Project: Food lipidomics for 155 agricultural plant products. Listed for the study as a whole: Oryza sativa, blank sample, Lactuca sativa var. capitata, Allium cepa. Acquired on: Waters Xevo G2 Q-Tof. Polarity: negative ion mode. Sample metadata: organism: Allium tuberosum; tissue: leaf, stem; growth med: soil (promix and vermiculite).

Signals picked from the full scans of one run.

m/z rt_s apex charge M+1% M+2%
201.955 690 2.0e2 - - -
937.535 690 5.8e2 - - -
953.498 690 4.4e2 - - -
951.512 690 2.4e2 - - -
197.811 691 4.3e2 - - -
672.474 691 3.9e2 - - -
139.009 691 3.2e2 - - -
939.544 691 3.3e2 - - -
320.718 691 5.8e2 - - -
142.887 691 3.7e2 - - -
697.483 691 3.5e2 - - -
101.933 691 2.7e2 - - -
430.633 691 2.1e2 - - -
134.040 691 3.0e2 - - -
282.913 692 3.2e2 - - -
137.031 692 2.3e2 - - -
147.071 692 2.3e2 - - -
136.051 693 4.0e2 - - -
324.715 693 3.5e2 - - -
937.537 693 3.5e2 - - -
485.287 693 2.8e2 - - -
124.051 693 2.3e2 - - -
697.475 693 3.3e2 - - -
696.475 693 3.7e2 - - -
146.968 693 3.0e2 - - -
257.823 693 2.8e2 - - -
136.047 694 3.8e2 - - -
691.432 694 4.0e2 - - -
219.846 694 3.4e2 - - -
142.881 694 3.1e2 - - -
939.531 694 2.5e2 - - -
130.039 695 5.6e2 - - -
144.883 695 3.9e2 - - -
286.756 695 2.2e2 - - -
320.713 696 4.3e2 - - -
195.812 696 4.9e2 - - -
197.806 696 2.9e2 - - -
148.050 697 2.1e2 - - -
106.043 697 3.9e2 - - -
691.433 697 3.8e2 - - -
951.517 697 2.8e2 - - -
938.541 697 2.8e2 - - -
937.536 698 2.6e2 - - -
134.036 698 2.1e2 - - -
201.960 698 2.0e2 - - -
157.932 698 2.3e2 - - -
952.534 699 6.1e2 - - -
670.448 699 5.1e2 - - -
182.840 699 3.2e2 - - -
670.463 699 3.3e2 - - -
112.997 699 3.2e2 - - -
672.469 699 5.9e2 - - -
195.811 699 4.1e2 - - -
324.712 699 4.0e2 - - -
693.449 699 4.0e2 - - -
939.521 699 3.5e2 - - -
696.463 700 4.0e2 - - -
197.810 700 4.5e2 - - -
320.718 700 3.9e2 - - -
187.940 700 3.5e2 - - -
199.806 700 4.4e2 - - -
486.283 701 2.8e2 - - -
219.844 701 3.7e2 - - -
139.008 701 2.4e2 - - -
106.044 701 2.3e2 - - -
938.545 702 3.3e2 - - -
670.461 703 2.8e2 - - -
136.052 703 2.4e2 - - -
952.514 703 4.9e2 - - -
221.840 703 3.6e2 - - -
697.483 703 3.0e2 - - -
219.849 704 4.4e2 - - -
137.011 704 4.0e2 - - -
101.936 704 3.1e2 - - -
696.479 704 2.6e2 - - -
938.525 704 2.3e2 - - -
158.977 704 8.0e2 - - -
148.053 704 4.0e2 - - -
146.881 704 4.0e2 - - -
123.056 704 2.7e2 - - -
127.050 704 2.1e2 - - -
195.812 705 3.8e2 - - -
320.719 705 3.7e2 - - -
113.000 705 2.1e2 - - -
255.825 705 2.1e2 - - -
951.512 705 3.0e2 - - -
146.964 705 2.5e2 - - -
142.879 705 6.6e2 - - -
124.054 705 3.0e2 - - -
122.035 705 2.5e2 - - -
221.846 706 5.0e2 - - -
670.445 706 2.9e2 - - -
694.455 706 2.3e2 - - -
159.978 706 2.8e2 - - -
187.943 706 2.6e2 - - -
136.052 707 5.4e2 - - -
937.533 707 3.7e2 - - -
673.474 707 2.2e2 - - -
693.460 707 8.0e2 - - -
697.474 707 2.9e2 - - -
144.881 708 7.2e2 - - -
110.041 708 2.3e2 - - -
672.469 708 4.0e2 - - -
695.462 709 8.2e2 - - -
693.449 710 5.5e2 1 61 -
320.707 710 2.9e2 - - -
937.530 710 2.1e2 - - -
322.715 710 4.0e2 - - -
187.941 710 2.5e2 - - -
697.476 711 3.2e2 - - -
255.822 711 2.1e2 - - -
197.807 711 4.4e2 - - -
158.978 711 7.8e2 - - -
696.470 711 5.5e2 - - -
142.884 711 4.0e2 - - -
157.932 711 2.2e2 - - -
695.462 712 7.3e2 - - -
324.713 712 3.2e2 - - -
146.879 712 2.3e2 - - -
321.968 712 2.2e2 - - -
187.947 713 2.3e2 - - -
695.471 713 7.0e2 - - -
320.718 713 4.8e2 - - -
159.979 713 2.6e2 - - -
691.442 713 2.7e2 - - -
670.443 714 2.5e2 - - -
133.046 715 3.3e2 - - -
142.880 715 3.4e2 - - -
110.042 715 2.5e2 - - -
187.939 715 3.7e2 - - -
697.482 715 4.4e2 - - -
320.719 716 3.5e2 - - -
938.535 716 2.8e2 - - -
221.844 716 3.0e2 - - -
136.056 716 2.4e2 - - -
106.040 717 2.8e2 - - -
693.445 717 2.5e2 - - -
322.714 717 4.7e2 - - -
669.453 717 7.9e2 1 31 -
127.048 717 2.8e2 - - -
696.465 717 4.3e2 - - -
137.033 717 2.1e2 - - -
142.883 718 3.8e2 - - -
937.539 718 2.6e2 - - -
318.725 718 2.1e2 - - -
124.052 718 2.3e2 - - -
951.522 718 2.1e2 - - -
693.453 718 3.3e2 - - -
195.810 719 4.2e2 - - -
171.950 719 2.2e2 - - -
691.442 719 3.3e2 - - -
182.834 720 2.1e2 - - -
106.043 720 3.7e2 - - -
182.841 720 2.3e2 - - -
756.442 720 2.0e2 - - -
322.714 720 4.2e2 - - -
201.957 720 3.3e2 - - -
694.459 720 2.7e2 - - -
669.448 721 6.2e2 - - -
146.879 721 2.1e2 - - -
158.977 721 7.2e2 - - -
377.266 721 2.2e2 - - -
144.882 722 5.2e2 - - -
151.051 722 3.0e2 - - -
187.942 722 2.6e2 - - -
124.048 722 4.3e2 - - -
669.455 723 6.6e2 - - -
119.948 723 3.1e2 - - -
938.543 723 2.8e2 - - -
697.482 723 2.6e2 - - -
695.461 723 6.6e2 - - -
286.757 723 2.1e2 - - -
672.475 724 5.7e2 - - -
221.841 724 2.8e2 - - -
219.843 724 4.1e2 - - -
150.063 724 2.3e2 - - -
197.805 724 4.3e2 - - -
134.038 724 3.2e2 - - -
691.427 724 2.7e2 - - -
670.453 725 3.5e2 - - -
107.023 725 3.2e2 - - -
123.056 725 2.2e2 - - -
199.804 725 2.9e2 - - -
322.715 725 4.1e2 - - -
219.847 726 2.7e2 - - -
142.883 726 4.9e2 - - -
324.718 726 2.1e2 - - -
693.454 727 3.9e2 - - -
691.440 727 2.4e2 - - -
695.463 727 8.1e2 - - -
320.720 727 4.6e2 - - -
106.043 727 2.5e2 - - -
139.009 727 2.2e2 - - -
673.487 728 5.0e2 - - -
255.823 728 3.4e2 - - -
124.054 728 2.9e2 - - -
182.841 728 2.5e2 - - -
146.961 728 2.3e2 - - -
697.481 728 4.9e2 - - -
197.804 728 4.4e2 - - -
